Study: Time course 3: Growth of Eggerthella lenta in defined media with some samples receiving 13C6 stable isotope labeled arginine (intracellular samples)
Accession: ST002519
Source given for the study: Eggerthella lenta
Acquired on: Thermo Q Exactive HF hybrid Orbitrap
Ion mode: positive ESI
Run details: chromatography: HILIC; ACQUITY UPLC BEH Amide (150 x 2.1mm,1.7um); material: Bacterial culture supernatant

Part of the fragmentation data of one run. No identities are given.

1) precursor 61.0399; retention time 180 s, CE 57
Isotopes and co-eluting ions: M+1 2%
61.0399;1.000

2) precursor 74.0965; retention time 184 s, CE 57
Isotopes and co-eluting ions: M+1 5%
74.0602;0.018 74.0965;1.000

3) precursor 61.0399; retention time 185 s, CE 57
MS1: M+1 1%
61.0399;1.000

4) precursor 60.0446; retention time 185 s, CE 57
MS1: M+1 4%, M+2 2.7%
60.0447;1.000 60.0810;0.050

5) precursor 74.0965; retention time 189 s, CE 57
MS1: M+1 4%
56.0497;0.007 74.0966;1.000

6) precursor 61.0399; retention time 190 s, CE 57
56.9227;0.009 61.0399;1.000

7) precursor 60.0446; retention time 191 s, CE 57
60.0447;1.000 60.0810;0.044

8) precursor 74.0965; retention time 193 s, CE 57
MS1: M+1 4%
56.0498;0.008 74.0966;1.000

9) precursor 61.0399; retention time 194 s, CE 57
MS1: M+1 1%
61.0399;1.000

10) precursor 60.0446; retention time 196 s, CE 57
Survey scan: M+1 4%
60.0447;1.000 60.0811;0.044

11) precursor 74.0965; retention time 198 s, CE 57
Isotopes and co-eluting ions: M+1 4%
56.0497;0.006 74.0965;1.000

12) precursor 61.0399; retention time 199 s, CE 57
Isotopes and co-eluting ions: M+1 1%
61.0399;1.000

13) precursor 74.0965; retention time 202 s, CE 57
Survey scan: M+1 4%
56.0497;0.007 74.0966;1.000

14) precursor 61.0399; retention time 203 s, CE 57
61.0399;1.000

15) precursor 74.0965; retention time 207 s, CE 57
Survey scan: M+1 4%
56.0498;0.010 74.0966;1.000

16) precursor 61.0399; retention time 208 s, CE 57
61.0399;1.000

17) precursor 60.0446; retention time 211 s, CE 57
60.0446;1.000 60.0811;0.048

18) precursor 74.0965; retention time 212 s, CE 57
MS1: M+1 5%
56.0497;0.007 74.0965;1.000

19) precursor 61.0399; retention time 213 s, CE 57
57.8917;0.010 61.0399;1.000

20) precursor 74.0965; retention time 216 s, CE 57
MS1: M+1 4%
74.0602;0.017 74.0966;1.000

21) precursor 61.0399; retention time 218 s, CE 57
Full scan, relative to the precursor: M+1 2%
61.0399;1.000

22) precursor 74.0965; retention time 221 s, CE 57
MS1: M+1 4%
56.0498;0.007 74.0966;1.000

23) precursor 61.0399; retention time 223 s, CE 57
61.0399;1.000

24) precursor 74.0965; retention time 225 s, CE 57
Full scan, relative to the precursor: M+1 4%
56.0498;0.008 74.0966;1.000

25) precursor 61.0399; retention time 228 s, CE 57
61.0399;1.000

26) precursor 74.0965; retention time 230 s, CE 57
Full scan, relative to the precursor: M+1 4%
56.0497;0.008 74.0965;1.000

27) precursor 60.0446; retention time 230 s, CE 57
56.9536;0.008 60.0447;1.000

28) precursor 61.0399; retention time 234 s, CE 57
61.0399;1.000

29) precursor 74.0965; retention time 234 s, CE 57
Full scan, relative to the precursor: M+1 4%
56.0498;0.005 74.0966;1.000

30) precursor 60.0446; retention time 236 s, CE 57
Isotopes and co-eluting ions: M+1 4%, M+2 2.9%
56.1291;0.011 60.0446;1.000

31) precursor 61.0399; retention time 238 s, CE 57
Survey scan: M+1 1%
61.0399;1.000

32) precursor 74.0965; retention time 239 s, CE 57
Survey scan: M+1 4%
74.0601;0.016 74.0965;1.000

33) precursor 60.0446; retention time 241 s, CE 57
60.0446;1.000 60.0640;0.187 60.0811;0.059

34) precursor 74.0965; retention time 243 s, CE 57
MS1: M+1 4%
74.0602;0.012 74.0965;1.000

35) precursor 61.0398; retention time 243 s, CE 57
57.4889;0.010 61.0399;1.000

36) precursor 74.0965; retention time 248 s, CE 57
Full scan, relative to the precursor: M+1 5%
56.0498;0.009 74.0965;1.000

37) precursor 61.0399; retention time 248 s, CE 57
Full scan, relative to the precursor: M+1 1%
52.5032;0.011 61.0399;1.000

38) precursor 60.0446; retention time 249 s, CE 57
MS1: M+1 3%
54.0290;0.008 60.0447;1.000

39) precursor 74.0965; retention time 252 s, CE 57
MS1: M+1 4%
56.0497;0.007 74.0965;1.000

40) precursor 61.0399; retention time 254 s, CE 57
53.9616;0.009 61.0399;1.000

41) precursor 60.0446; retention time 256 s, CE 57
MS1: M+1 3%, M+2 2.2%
60.0447;1.000 60.0640;0.284 60.0811;0.038

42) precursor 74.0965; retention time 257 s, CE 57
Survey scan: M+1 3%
74.0603;0.018 74.0965;1.000

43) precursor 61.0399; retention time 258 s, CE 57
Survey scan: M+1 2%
54.9880;0.008 61.0399;1.000

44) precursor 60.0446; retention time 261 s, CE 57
60.0447;1.000 60.0640;0.349 60.0810;0.052

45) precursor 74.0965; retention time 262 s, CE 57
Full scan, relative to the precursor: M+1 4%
74.0598;0.013 74.0965;1.000

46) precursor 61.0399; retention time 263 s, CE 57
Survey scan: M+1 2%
61.0399;1.000

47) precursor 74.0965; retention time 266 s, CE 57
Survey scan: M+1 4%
56.0498;0.006 74.0966;1.000

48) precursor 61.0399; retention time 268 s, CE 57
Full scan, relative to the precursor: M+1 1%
61.0399;1.000

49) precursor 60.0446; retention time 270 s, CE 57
60.0447;1.000 60.0640;0.382 60.0811;0.049

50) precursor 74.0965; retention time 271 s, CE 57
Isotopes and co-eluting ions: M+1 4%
56.0497;0.005 74.0965;1.000

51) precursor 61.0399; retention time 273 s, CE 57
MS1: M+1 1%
61.0399;1.000

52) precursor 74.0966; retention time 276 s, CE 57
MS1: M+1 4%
56.0499;0.007 74.0965;1.000

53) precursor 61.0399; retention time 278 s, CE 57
61.0399;1.000

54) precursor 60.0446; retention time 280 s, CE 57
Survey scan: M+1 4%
59.0605;0.007 60.0447;1.000 60.0640;0.412

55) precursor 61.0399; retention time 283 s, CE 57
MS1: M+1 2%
61.0399;1.000

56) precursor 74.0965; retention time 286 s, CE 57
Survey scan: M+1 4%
74.0600;0.010 74.0965;1.000

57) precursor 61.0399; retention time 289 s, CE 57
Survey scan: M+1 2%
61.0399;1.000

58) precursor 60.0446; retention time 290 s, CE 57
60.0447;1.000 60.0639;0.435 60.0810;0.181

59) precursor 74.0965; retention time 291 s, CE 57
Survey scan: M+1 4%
56.0498;0.007 74.0966;1.000

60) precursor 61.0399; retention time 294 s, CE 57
61.0399;1.000

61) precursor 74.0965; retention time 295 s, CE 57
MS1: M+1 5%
74.0602;0.009 74.0966;1.000

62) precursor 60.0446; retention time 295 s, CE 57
60.0447;1.000 60.0640;0.406

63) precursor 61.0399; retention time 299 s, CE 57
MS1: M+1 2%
61.0399;1.000

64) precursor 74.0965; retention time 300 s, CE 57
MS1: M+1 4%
56.0497;0.006 74.0966;1.000

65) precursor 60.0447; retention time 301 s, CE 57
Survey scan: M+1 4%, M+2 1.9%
60.0447;1.000 60.0640;0.462

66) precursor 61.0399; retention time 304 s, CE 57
61.0399;1.000

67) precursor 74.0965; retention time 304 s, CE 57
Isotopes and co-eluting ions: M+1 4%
56.0498;0.006 74.0965;1.000

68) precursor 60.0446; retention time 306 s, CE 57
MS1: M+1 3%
60.0446;1.000 60.0639;0.459

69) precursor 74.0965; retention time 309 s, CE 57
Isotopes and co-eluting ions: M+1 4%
74.0602;0.014 74.0965;1.000

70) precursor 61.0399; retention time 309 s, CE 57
61.0399;1.000

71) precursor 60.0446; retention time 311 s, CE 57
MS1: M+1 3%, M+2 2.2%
60.0446;1.000 60.0639;0.396

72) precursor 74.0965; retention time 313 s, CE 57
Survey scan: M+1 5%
56.0498;0.008 74.0966;1.000

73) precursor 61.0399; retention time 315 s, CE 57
52.2696;0.011 61.0399;1.000

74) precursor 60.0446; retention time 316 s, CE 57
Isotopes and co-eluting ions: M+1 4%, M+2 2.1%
60.0447;1.000 60.0640;0.411

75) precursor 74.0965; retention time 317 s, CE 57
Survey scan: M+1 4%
56.0498;0.006 74.0966;1.000

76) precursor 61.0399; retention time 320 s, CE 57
52.0390;0.011 61.0399;1.000

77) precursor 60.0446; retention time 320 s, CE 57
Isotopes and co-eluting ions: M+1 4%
51.0367;0.005 60.0447;1.000

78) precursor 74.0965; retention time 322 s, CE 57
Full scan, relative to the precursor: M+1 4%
56.0498;0.008 74.0965;1.000

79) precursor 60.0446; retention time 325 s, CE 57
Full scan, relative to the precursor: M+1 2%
59.0605;0.006 60.0446;1.000 60.0639;0.502

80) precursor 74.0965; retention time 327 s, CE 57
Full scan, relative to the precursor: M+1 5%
56.0498;0.009 74.0965;1.000

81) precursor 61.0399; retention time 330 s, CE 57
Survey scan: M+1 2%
51.4689;0.013 52.0140;0.012 54.6532;0.012 61.0399;1.000

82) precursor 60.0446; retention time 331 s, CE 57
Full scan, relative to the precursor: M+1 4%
60.0447;1.000 60.0559;0.138 60.0640;0.565

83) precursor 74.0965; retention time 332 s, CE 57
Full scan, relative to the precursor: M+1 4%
56.0498;0.006 74.0965;1.000

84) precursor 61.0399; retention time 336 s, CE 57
51.1591;0.013 61.0399;1.000

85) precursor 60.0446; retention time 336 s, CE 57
50.0008;0.009 60.0447;1.000

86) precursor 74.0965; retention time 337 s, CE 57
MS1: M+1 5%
56.0498;0.009 74.0965;1.000

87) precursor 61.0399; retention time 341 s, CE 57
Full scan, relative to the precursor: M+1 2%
52.7416;0.013 61.0399;1.000

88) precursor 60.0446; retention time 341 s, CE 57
60.0447;1.000 60.0557;0.678 60.0639;0.502

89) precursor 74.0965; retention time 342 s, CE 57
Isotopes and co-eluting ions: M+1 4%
56.0498;0.008 74.0965;1.000

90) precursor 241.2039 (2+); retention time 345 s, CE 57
58.0654;1.000 81.0700;0.209 84.0806;0.065 123.1169;0.176 241.2037;0.427 342.2643;0.306 343.2657;0.049

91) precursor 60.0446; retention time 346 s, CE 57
59.0607;0.010 60.0447;1.000 60.0556;0.753 60.0639;0.703

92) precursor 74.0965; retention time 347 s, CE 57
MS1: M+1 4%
56.0498;0.007 74.0965;1.000

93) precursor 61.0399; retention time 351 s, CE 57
59.7771;0.017 61.0399;1.000

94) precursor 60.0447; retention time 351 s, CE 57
60.0447;1.000 60.0557;0.827 60.0639;0.768

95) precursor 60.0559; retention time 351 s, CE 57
60.0447;1.000 60.0556;0.872 60.0639;0.774

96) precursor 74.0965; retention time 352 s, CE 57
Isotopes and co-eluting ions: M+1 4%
56.0498;0.008 74.0965;1.000

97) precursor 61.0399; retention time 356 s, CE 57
57.3043;0.017 61.0399;1.000

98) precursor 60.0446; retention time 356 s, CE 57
59.0609;0.011 60.0447;0.993 60.0557;1.000 60.0639;0.762

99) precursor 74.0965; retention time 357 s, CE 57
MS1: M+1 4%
56.0497;0.007 74.0966;1.000

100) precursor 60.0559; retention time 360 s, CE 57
54.5946;0.012 56.2639;0.011 60.0557;1.000

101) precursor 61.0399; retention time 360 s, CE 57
61.0399;1.000

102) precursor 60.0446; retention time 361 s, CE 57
60.0447;0.938 60.0556;1.000 60.0639;0.808

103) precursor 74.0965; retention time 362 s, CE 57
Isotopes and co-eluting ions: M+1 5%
56.0498;0.012 74.0965;1.000

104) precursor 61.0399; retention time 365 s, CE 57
57.0468;0.018 61.0399;1.000

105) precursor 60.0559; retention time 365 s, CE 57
52.3923;0.011 60.0556;1.000

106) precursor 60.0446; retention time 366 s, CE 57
60.0447;0.796 60.0557;1.000 60.0639;0.746

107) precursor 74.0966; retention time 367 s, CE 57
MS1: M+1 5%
56.0498;0.008 74.0965;1.000

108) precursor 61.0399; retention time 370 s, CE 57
50.3733;0.019 61.0399;1.000

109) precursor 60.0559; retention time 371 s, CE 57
60.0447;0.344 60.0558;1.000 60.0639;0.340

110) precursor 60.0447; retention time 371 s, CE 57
60.0447;0.188 60.0558;1.000 60.0638;0.196

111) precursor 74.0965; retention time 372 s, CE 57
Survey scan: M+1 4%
56.0498;0.007 74.0965;1.000

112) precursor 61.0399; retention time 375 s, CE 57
61.0399;1.000

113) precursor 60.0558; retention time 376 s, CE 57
60.0446;0.460 60.0557;1.000 60.0639;0.394

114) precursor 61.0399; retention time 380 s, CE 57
54.6965;0.026 61.0398;1.000

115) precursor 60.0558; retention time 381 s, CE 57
60.0447;0.657 60.0558;1.000 60.0639;0.490

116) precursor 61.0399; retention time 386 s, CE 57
52.0137;0.029 61.0399;1.000

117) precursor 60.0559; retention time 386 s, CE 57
58.0530;0.009 60.0558;1.000

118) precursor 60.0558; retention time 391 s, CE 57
56.6052;0.011 60.0558;1.000
